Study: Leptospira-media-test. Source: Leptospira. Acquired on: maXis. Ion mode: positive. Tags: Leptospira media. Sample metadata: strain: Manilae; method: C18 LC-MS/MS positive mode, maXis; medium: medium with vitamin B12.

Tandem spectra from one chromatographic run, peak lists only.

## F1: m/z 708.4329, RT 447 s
M/Z: 89.0606 133.0854 283.2630 284.2635 437.2398 481.2664 705.4159 705.9128 706.4152 708.4259
Abund: 7 6 47 9 3 3 13 8 8 100

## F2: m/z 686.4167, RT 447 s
M/Z: 89.0580 133.0848 283.2632 284.2647 309.2756 393.2078 683.4077 683.9047 684.4069 686.4126
Abund: 3 9 34 5 5 3 7 11 5 100

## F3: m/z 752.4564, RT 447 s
M/Z: 89.0624 133.0854 283.2642 284.2653 437.2390 481.2581 749.4423 749.9463 750.4448 752.4528
Abund: 3 7 44 7 3 2 14 10 6 100

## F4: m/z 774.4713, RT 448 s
M/Z: 133.0865 177.1112 283.2638 284.2661 287.1492 771.4604 771.9607 772.4721 772.9674 774.4670
Abund: 9 4 47 12 2 9 9 3 3 100

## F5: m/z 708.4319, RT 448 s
M/Z: 89.0608 133.0861 177.1112 283.2629 284.2665 705.4178 705.9180 706.4203 706.9254 708.4273
Abund: 4 9 5 40 8 16 10 6 5 100

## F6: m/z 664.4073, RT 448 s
M/Z: 133.0844 283.2633 284.2680 309.2757 339.2896 622.0308 661.3893 661.8987 662.3980 664.4006
Abund: 7 48 9 6 10 9 13 10 5 100

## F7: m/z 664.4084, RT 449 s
M/Z: 133.0852 283.2631 284.2667 309.2745 339.2872 622.0251 661.3882 661.8958 662.3925 664.4020
Abund: 12 54 9 6 6 6 11 9 5 100

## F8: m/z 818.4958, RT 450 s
M/Z: 89.0604 133.0854 177.1129 283.2644 284.2672 815.4863 815.9891 816.4926 816.9900 818.4923
Abund: 4 9 4 50 17 13 12 6 6 100

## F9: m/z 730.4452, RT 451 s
M/Z: 89.0611 133.0869 177.1121 283.2633 284.2640 309.2809 727.4332 727.9307 728.4271 730.4409
Abund: 5 10 3 54 9 3 16 15 6 100

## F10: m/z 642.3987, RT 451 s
M/Z: 89.0608 111.0453 133.0842 177.1143 243.1261 283.2620 284.2640 309.2784 639.3787 639.8817
Abund: 11 10 24 8 12 100 24 24 40 29

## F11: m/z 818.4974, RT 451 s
M/Z: 89.0606 133.0867 177.1108 283.2630 284.2672 815.4861 815.9853 816.4916 816.9949 818.4913
Abund: 4 14 8 51 12 14 9 9 4 100

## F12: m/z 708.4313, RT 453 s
M/Z: 89.0588 133.0859 255.2332 283.2636 284.2658 309.2793 705.4210 705.9185 706.4247 708.4258
Abund: 5 11 3 53 10 3 16 12 6 100

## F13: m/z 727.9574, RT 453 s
M/Z: 89.0620 131.0700 133.0854 177.1122 261.1346 283.2625 284.2675 331.1762 437.2372 481.2717
Abund: 6 4 22 9 5 100 20 4 5 4

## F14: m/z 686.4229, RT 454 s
M/Z: 89.0607 133.0857 177.1144 283.2622 284.2661 309.2774 683.4081 683.9089 684.4141 686.4149
Abund: 3 9 4 45 15 5 17 11 4 100

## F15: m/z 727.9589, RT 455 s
M/Z: 89.0601 133.0884 155.0705 283.2636 284.2673 287.1494 309.2757 419.2207 437.2319 481.2669
Abund: 5 10 3 100 17 4 8 3 5 4

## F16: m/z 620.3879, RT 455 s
M/Z: 283.2639 331.9521 393.9718 413.9775 415.9726 455.9883 475.9946 477.9891 540.0069 558.0176
Abund: 10 9 15 12 13 15 19 32 100 33

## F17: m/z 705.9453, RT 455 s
M/Z: 87.0461 89.0602 133.0848 177.1121 283.2624 284.2695 309.2809 375.1988 393.2134 437.2416
Abund: 6 4 19 7 100 14 5 4 4 6

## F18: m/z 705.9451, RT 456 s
M/Z: 89.0593 131.0757 133.0847 177.1117 243.1223 283.2625 284.2646 309.2807 393.2142 437.2333
Abund: 9 4 18 5 4 100 15 8 5 5

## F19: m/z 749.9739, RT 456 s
M/Z: 89.0617 133.0869 177.1124 283.2635 284.2659 305.1534 309.2839 331.1791 708.9302 721.4402
Abund: 5 10 6 100 22 4 4 4 4 4

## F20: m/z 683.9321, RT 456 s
M/Z: 87.0436 89.0609 133.0845 177.1118 239.2374 283.2636 284.2668 309.2776 331.1621 664.7194
Abund: 4 5 15 7 5 100 19 7 4 5

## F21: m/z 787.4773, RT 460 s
M/Z: 133.0840 177.1115 283.2599 309.2807 310.2838 311.2882 784.4610 784.9629 785.4767 787.4714
Abund: 15 10 7 55 13 10 14 13 5 100

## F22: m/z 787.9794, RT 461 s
M/Z: 133.0846 177.1145 309.2770 310.2831 311.2946 784.4628 784.9650 785.4579 786.4565 787.9761
Abund: 14 9 87 20 9 13 19 10 7 100

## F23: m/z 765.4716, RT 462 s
M/Z: 133.0868 177.1109 283.2626 309.2801 310.2823 311.2951 737.4482 762.4553 762.9628 765.4611
Abund: 10 9 9 53 6 8 6 18 7 100

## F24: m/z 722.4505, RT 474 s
M/Z: 126.0566 144.0651 311.2962 350.2694 398.2936 577.5267 578.5199 613.4832 722.4423
Abund: 12 22 38 21 12 6 10 8 100

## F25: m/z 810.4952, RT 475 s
M/Z: 89.0602 133.0877 311.2974 312.2963 349.1876 807.4827 808.4865 810.4980
Abund: 6 6 35 9 5 17 6 100

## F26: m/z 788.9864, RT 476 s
M/Z: 133.0871 177.1142 311.2950 312.2943 785.4609 785.9715 786.4735 788.9818
Abund: 12 11 49 13 12 6 6 100

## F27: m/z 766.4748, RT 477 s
M/Z: 133.0894 311.2962 312.2948 419.2285 569.3167 763.4383 763.9487 764.4549 766.4698
Abund: 7 25 5 3 3 3 4 5 100

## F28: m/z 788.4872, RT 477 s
M/Z: 89.0590 133.0851 177.1119 311.2947 312.2983 525.2975 785.4629 786.9734 788.4829
Abund: 4 7 4 49 12 5 9 4 100

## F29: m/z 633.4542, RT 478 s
M/Z: 133.0876 311.2945 312.3031 633.4540
Abund: 5 20 5 100

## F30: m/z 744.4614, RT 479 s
M/Z: 89.0608 133.0849 177.1137 311.2949 312.2914 635.4655 741.4533 741.9463 742.4550 744.4549
Abund: 7 4 5 44 5 5 7 8 4 100
